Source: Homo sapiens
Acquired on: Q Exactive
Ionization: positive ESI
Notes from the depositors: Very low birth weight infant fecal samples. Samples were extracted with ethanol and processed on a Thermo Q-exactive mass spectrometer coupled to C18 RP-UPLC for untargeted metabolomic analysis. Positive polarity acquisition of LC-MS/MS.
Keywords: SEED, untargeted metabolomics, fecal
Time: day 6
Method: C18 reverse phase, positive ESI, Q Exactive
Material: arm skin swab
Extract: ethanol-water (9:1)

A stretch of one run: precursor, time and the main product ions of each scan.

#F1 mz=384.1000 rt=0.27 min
143.019   43 / 144.020   9 / 145.016   7 / 155.019   31 / 156.020   7 / 161.030   18
173.030   42 / 174.031   11 / 175.028   7 / 185.029   19 / 191.040   9 / 203.038   30
203.053   100 / 204.041   13 / 204.057   9 / 205.039   11 / 233.051   20 / 234.052   6
263.061   54 / 264.063   16 / 265.058   12 / 275.061   10

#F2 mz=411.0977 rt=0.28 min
85.029   4 / 129.003   3 / 143.019   14 / 147.014   4 / 155.019   9 / 161.030   6
167.019   6 / 173.030   7 / 185.030   16 / 189.024   5 / 197.029   7 / 215.040   4
227.040   7 / 231.033   4 / 245.051   100 / 246.052   21 / 249.045   7 / 257.051   6
263.061   9 / 275.061   10 / 305.071   8 / 365.093   4

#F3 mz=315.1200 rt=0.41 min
105.034   16 / 149.060   100 / 150.063   10

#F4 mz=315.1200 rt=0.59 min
105.034   15 / 149.060   100 / 150.063   10

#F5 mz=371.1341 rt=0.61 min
69.034   4 / 73.047   10 / 87.044   4 / 89.060   6 / 91.057   22 / 97.029   4
133.086   5 / 140.068   4 / 146.060   6 / 157.083   12 / 197.079   4 / 205.047   100
206.052   3 / 266.076   71 / 267.081   14 / 285.009   12 / 339.106   46 / 340.107   4
355.072   6 / 371.131   97

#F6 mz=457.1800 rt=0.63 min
56.920   2 / 60.003   3 / 140.068   59 / 211.094   4 / 213.110   3 / 239.090   6
241.104   6 / 324.159   3 / 436.192   4 / 457.175   100

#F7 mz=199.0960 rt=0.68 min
74.097   19 / 93.070   29 / 95.049   37 / 97.065   18 / 99.044   34 / 107.085   14
109.065   21 / 111.080   40 / 112.076   28 / 121.065   25 / 128.951   42 / 135.080   53
139.075   68 / 140.047   18 / 146.961   23 / 153.091   31 / 154.086   39 / 157.084   15
158.961   16 / 163.075   38 / 181.086   100 / 199.095   51

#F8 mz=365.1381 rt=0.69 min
90.977   5 / 109.101   6 / 167.070   100 / 168.075   8 / 219.053   8 / 234.134   11
243.101   6 / 365.135   90

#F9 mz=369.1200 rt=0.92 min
55.083   3 / 105.939   4 / 131.042   4 / 140.068   22 / 183.098   5 / 184.170   9
207.062   7 / 272.996   5 / 369.115   100

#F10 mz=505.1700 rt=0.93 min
69.995   6 / 72.937   6 / 140.068   9 / 154.183   6 / 175.037   11 / 505.169   100

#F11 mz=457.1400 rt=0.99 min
140.068   26 / 199.064   48 / 217.075   62 / 225.110   3 / 227.059   18 / 235.085   5
239.024   5 / 245.070   100 / 246.073   11 / 257.032   13 / 263.080   10 / 297.034   13
363.110   17 / 381.122   30 / 382.127   8

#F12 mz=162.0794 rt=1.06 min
56.965   8 / 71.049   4 / 80.945   11 / 81.070   3 / 84.960   27 / 97.992   3
100.036   6 / 102.970   5 / 105.034   97 / 107.086   4 / 109.041   40 / 113.964   4
116.966   19 / 117.054   4 / 117.980   4 / 118.046   100 / 127.052   13 / 130.056   5
137.987   4 / 138.986   7 / 139.982   67 / 143.997   4

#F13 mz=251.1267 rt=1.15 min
82.065   12 / 84.960   4 / 158.060   16 / 169.050   11 / 186.055   100 / 187.058   17
190.087   7 / 197.117   7 / 203.057   4 / 218.081   49 / 219.084   10 / 232.928   10
251.125   93

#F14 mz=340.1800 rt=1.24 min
181.084   100 / 182.087   10

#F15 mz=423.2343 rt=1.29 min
69.899   6 / 113.097   6 / 151.076   7 / 181.084   81 / 182.087   7 / 209.077   8
225.110   40 / 237.074   11 / 265.141   100 / 266.146   10 / 340.198   7 / 361.000   7

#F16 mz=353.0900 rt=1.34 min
59.890   57 / 61.999   61 / 99.044   71 / 109.929   71 / 170.056   100 / 217.047   72
257.947   69

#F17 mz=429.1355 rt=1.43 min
63.896   2 / 65.985   2 / 113.021   10 / 137.060   4 / 140.068   11 / 185.042   5
192.039   36 / 193.045   4 / 201.037   4 / 225.076   8 / 225.109   10 / 226.113   4
235.058   3 / 251.128   3 / 259.078   8 / 294.697   3 / 309.956   2 / 398.118   11
399.123   9 / 400.127   2 / 429.136   100

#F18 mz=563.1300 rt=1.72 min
98.975   36 / 143.002   24 / 158.997   73 / 161.012   23 / 167.070   18 / 170.996   29
177.007   25 / 185.012   35 / 189.007   19 / 201.007   35 / 219.018   78 / 237.029   46
249.112   18 / 259.048   20 / 283.049   19 / 295.048   23 / 301.064   16 / 313.059   20
403.093   39 / 427.090   24 / 517.122   100 / 518.125   27

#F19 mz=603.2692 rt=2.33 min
137.060   3 / 227.059   19 / 245.070   100 / 246.073   9 / 263.080   45 / 264.084   4
415.164   93 / 416.167   18

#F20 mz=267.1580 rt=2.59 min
71.049   10 / 81.070   12 / 93.070   13 / 95.085   11 / 99.044   23 / 107.086   15
109.065   13 / 111.080   12 / 119.086   12 / 121.065   11 / 121.101   13 / 123.081   13
149.096   10 / 151.075   21 / 152.083   17 / 166.062   14 / 189.127   11 / 191.107   11
209.117   11 / 231.138   15 / 249.148   20 / 267.157   100

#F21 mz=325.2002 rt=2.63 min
71.049   29 / 81.070   17 / 93.070   20 / 95.049   20 / 95.086   25 / 97.065   21
99.044   41 / 101.060   33 / 107.049   27 / 107.086   24 / 109.065   27 / 111.080   17
119.086   19 / 123.080   33 / 125.096   23 / 135.080   20 / 137.096   18 / 165.091   19
183.102   29 / 289.179   25 / 307.189   22 / 325.198   100

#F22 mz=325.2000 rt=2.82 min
71.049   22 / 81.070   24 / 83.049   40 / 93.070   27 / 95.086   31 / 99.044   45
107.086   30 / 109.065   28 / 109.101   20 / 119.086   21 / 123.080   31 / 125.096   23
127.075   25 / 135.080   28 / 137.096   32 / 149.096   23 / 165.091   23 / 183.102   22
264.083   27 / 289.179   33 / 307.190   26 / 325.199   100

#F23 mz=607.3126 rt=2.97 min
81.070   5 / 83.086   4 / 97.101   5 / 99.081   3 / 107.086   4 / 125.096   5
189.112   3 / 227.128   4 / 229.075   8 / 241.111   4 / 251.095   6 / 269.106   23
277.216   8 / 287.116   5 / 333.173   9 / 351.184   16 / 369.195   100 / 370.198   18
387.205   37 / 388.209   6 / 410.221   4 / 607.313   5

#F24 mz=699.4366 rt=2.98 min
229.075   10 / 247.085   3 / 269.106   14 / 287.116   3 / 333.173   8 / 351.184   12
369.195   100 / 370.198   16 / 387.206   27 / 388.210   4

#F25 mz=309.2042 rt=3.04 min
71.049   16 / 81.070   15 / 85.065   14 / 93.070   19 / 95.085   19 / 99.044   43
99.080   18 / 107.086   17 / 109.065   18 / 109.101   26 / 119.086   14 / 121.101   16
123.080   26 / 125.096   19 / 127.112   21 / 149.096   15 / 151.112   16 / 163.112   13
205.122   15 / 273.184   20 / 291.194   36 / 309.202   100

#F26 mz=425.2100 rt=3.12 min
59.050   2 / 81.070   3 / 95.049   2 / 95.086   5 / 97.065   2 / 99.044   5
101.060   2 / 107.085   3 / 109.065   3 / 109.101   3 / 123.080   4 / 125.096   4
153.091   3 / 181.084   4 / 183.101   2 / 211.094   5 / 237.110   3 / 249.146   3
251.125   2 / 267.120   4 / 267.157   6 / 425.209   100

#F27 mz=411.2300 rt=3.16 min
71.050   8 / 81.070   9 / 83.049   7 / 85.065   8 / 93.070   11 / 95.049   8
95.086   11 / 99.044   17 / 107.086   12 / 109.065   10 / 109.101   11 / 121.101   11
123.080   11 / 125.096   15 / 127.075   10 / 127.112   13 / 149.096   9 / 153.091   7
155.107   9 / 167.107   7 / 209.117   7 / 411.235   100

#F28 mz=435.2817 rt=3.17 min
59.050   19 / 81.070   17 / 83.086   20 / 93.070   17 / 95.085   17 / 97.101   15
99.044   16 / 107.086   18 / 109.101   29 / 125.096   31 / 127.075   13 / 133.101   16
183.102   13 / 189.112   18 / 213.112   20 / 227.128   27 / 229.144   15 / 231.122   23
245.138   22 / 399.239   24 / 401.255   17 / 435.281   100

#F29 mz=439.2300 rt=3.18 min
59.050   10 / 81.070   10 / 85.065   10 / 93.070   13 / 95.049   11 / 95.086   21
99.044   12 / 101.060   21 / 107.086   16 / 109.065   13 / 109.101   10 / 121.101   14
123.081   11 / 125.096   19 / 127.075   11 / 149.096   18 / 163.112   11 / 167.107   13
209.116   12 / 213.111   11 / 227.127   11 / 439.227   100

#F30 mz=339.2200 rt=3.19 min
81.070   83 / 93.070   62 / 95.086   83 / 97.065   50 / 99.044   70 / 99.080   54
101.060   79 / 107.086   80 / 109.065   84 / 109.101   65 / 111.080   52 / 121.101   50
123.080   72 / 125.096   77 / 127.112   53 / 133.101   52 / 135.080   72 / 151.075   100
153.091   68 / 165.091   51 / 181.063   57 / 305.174   52

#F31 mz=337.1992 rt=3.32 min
81.070   20 / 93.070   16 / 95.086   18 / 99.044   10 / 99.080   13 / 107.086   29
109.065   12 / 109.101   12 / 111.080   11 / 121.101   13 / 123.081   13 / 125.096   18
127.112   12 / 133.101   13 / 151.111   11 / 153.091   11 / 165.090   11 / 167.107   22
209.117   10 / 277.216   11 / 319.190   11 / 337.198   100

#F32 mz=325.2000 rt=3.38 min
71.086   51 / 81.070   45 / 85.065   37 / 93.070   45 / 95.086   65 / 99.044   39
99.080   65 / 107.086   45 / 109.065   37 / 109.101   37 / 123.080   76 / 125.096   39
133.101   38 / 137.096   77 / 151.076   37 / 165.091   43 / 203.107   72 / 205.122   73
209.117   57 / 289.179   100 / 307.190   68 / 325.199   53

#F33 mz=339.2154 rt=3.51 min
71.086   11 / 81.070   12 / 83.049   8 / 85.065   10 / 93.070   9 / 95.085   15
99.044   9 / 99.080   15 / 107.085   11 / 109.065   11 / 109.101   9 / 121.101   8
123.080   10 / 127.112   7 / 151.112   9 / 153.091   8 / 163.076   8 / 170.057   10
183.102   9 / 191.107   9 / 211.094   9 / 339.214   100

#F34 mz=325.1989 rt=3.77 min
57.070   14 / 67.055   22 / 71.049   13 / 71.086   43 / 81.070   36 / 85.065   18
93.070   19 / 95.086   41 / 99.080   62 / 107.086   19 / 109.101   40 / 119.086   17
121.101   17 / 123.080   17 / 125.096   25 / 133.101   15 / 137.096   19 / 151.112   15
155.107   28 / 273.184   14 / 291.195   40 / 325.199   100

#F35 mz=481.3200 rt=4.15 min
71.086   24 / 81.070   34 / 89.060   30 / 93.070   35 / 95.086   42 / 99.044   37
99.080   20 / 105.070   25 / 107.086   46 / 109.101   42 / 111.080   22 / 119.086   26
121.101   37 / 123.081   20 / 125.096   38 / 127.112   22 / 133.101   29 / 135.080   22
147.117   20 / 151.112   22 / 227.200   22 / 481.316   100

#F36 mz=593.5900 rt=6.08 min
57.070   4 / 57.963   3 / 59.050   4 / 74.057   4 / 83.994   3 / 109.978   4
115.034   3 / 236.170   4 / 262.253   23 / 263.258   6 / 267.704   3 / 284.903   3
309.326   27 / 310.309   100 / 311.313   19 / 327.338   16 / 328.342   5 / 356.115   4
441.003   4

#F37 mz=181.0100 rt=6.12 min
57.935   4 / 98.961   10 / 116.972   100 / 117.981   4 / 125.972   6 / 139.098   3
139.988   92 / 140.996   18 / 141.066   3 / 164.082   8

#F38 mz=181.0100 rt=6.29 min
57.935   4 / 98.961   11 / 116.972   100 / 117.981   5 / 125.972   5 / 139.988   85
140.082   4 / 140.996   16 / 141.066   4 / 164.082   8

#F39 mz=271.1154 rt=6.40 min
58.058   4 / 59.055   4 / 98.964   5 / 148.087   6 / 162.999   6 / 189.113   6
230.140   79 / 231.125   19 / 271.115   100

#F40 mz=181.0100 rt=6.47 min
57.935   4 / 98.961   10 / 116.972   100 / 117.980   4 / 125.972   6 / 138.103   5
139.098   4 / 139.988   92 / 140.082   6 / 140.996   18 / 141.066   4 / 164.082   7

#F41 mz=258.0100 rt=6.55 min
80.948   3 / 87.977   100 / 90.977   10 / 104.008   72 / 105.004   11 / 147.014   16
190.020   25

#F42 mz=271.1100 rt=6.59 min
64.978   6 / 90.977   6 / 104.008   4 / 124.087   7 / 133.982   4 / 135.003   46
148.087   6 / 149.071   6 / 162.998   42 / 184.888   6 / 191.783   3 / 225.111   5
230.091   3 / 230.140   100 / 231.124   49

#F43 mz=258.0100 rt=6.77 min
80.948   11 / 87.977   100 / 90.977   8 / 104.008   82 / 105.003   11 / 147.014   17
148.009   6 / 155.965   3 / 190.020   20

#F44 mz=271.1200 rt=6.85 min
90.976   11 / 124.087   11 / 133.982   4 / 135.003   46 / 136.006   4 / 148.087   3
149.071   6 / 162.998   41 / 184.889   10 / 189.114   3 / 225.110   4 / 230.140   100
231.086   3 / 231.124   50

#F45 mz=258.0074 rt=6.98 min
80.948   15 / 87.977   100 / 90.977   8 / 104.008   75 / 105.004   12 / 120.987   4
147.014   17 / 148.009   6 / 155.964   3 / 190.020   24

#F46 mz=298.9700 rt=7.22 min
87.977   14 / 89.060   10 / 90.977   34 / 104.008   9 / 133.086   5 / 162.998   100
184.889   19 / 190.019   7 / 230.985   6 / 283.175   4

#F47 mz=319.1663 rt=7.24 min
64.978   3 / 65.009   2 / 80.948   6 / 82.945   17 / 87.977   2 / 90.977   7
120.840   2 / 137.909   2 / 181.947   2 / 182.893   2 / 184.888   20 / 319.166   100

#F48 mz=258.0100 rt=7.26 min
80.948   13 / 87.977   100 / 90.977   8 / 104.008   80 / 105.004   12 / 120.987   5
147.014   16 / 148.009   5 / 155.965   3 / 190.020   26

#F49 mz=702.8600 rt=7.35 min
59.050   10 / 90.977   55 / 158.964   60 / 226.952   100 / 294.938   3 / 362.926   16

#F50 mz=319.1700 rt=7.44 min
51.971   1 / 64.978   2 / 80.948   6 / 82.945   12 / 89.023   2 / 90.976   2
95.005   1 / 104.008   2 / 182.894   5 / 184.889   17 / 213.113   2 / 319.166   100

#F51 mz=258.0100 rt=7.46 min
80.948   7 / 87.977   100 / 90.977   7 / 104.008   76 / 105.003   9 / 120.987   4
147.014   20 / 148.009   4 / 155.965   5 / 190.020   24

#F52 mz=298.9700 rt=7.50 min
87.977   19 / 89.060   8 / 90.977   34 / 104.008   11 / 133.086   4 / 135.003   4
147.014   4 / 162.998   100 / 164.001   6 / 184.889   20 / 190.020   9 / 230.985   7
283.175   5

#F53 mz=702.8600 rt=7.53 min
59.050   9 / 90.977   56 / 158.964   53 / 226.951   100 / 294.939   4 / 362.926   13

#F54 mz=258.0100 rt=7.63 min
80.948   5 / 87.977   100 / 90.977   6 / 104.008   77 / 105.004   12 / 120.987   4
147.014   15 / 148.009   6 / 155.964   4 / 190.020   23 / 191.015   3

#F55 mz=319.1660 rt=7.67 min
80.948   2 / 82.945   4 / 90.977   4 / 182.895   2 / 184.889   15 / 213.113   1
252.876   2 / 278.139   1 / 319.166   100

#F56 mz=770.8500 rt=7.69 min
90.977   51 / 158.964   56 / 226.952   100 / 227.955   3 / 294.938   3 / 362.926   14
430.914   5

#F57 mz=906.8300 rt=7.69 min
90.977   39 / 158.964   48 / 226.952   100 / 227.955   3 / 362.926   14 / 430.913   8

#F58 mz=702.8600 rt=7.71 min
90.977   38 / 158.964   48 / 226.951   100 / 227.955   4 / 294.938   6 / 362.927   19
430.915   4

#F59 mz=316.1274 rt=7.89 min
105.034   17 / 149.060   100 / 150.063   13

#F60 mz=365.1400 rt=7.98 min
89.940   5 / 90.977   11 / 157.903   4 / 272.875   11 / 365.136   100

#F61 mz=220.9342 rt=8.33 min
58.066   23 / 90.977   100 / 91.054   4 / 111.080   4 / 119.049   30 / 128.950   3
135.044   9 / 148.977   4 / 161.096   8 / 163.039   8 / 178.122   27
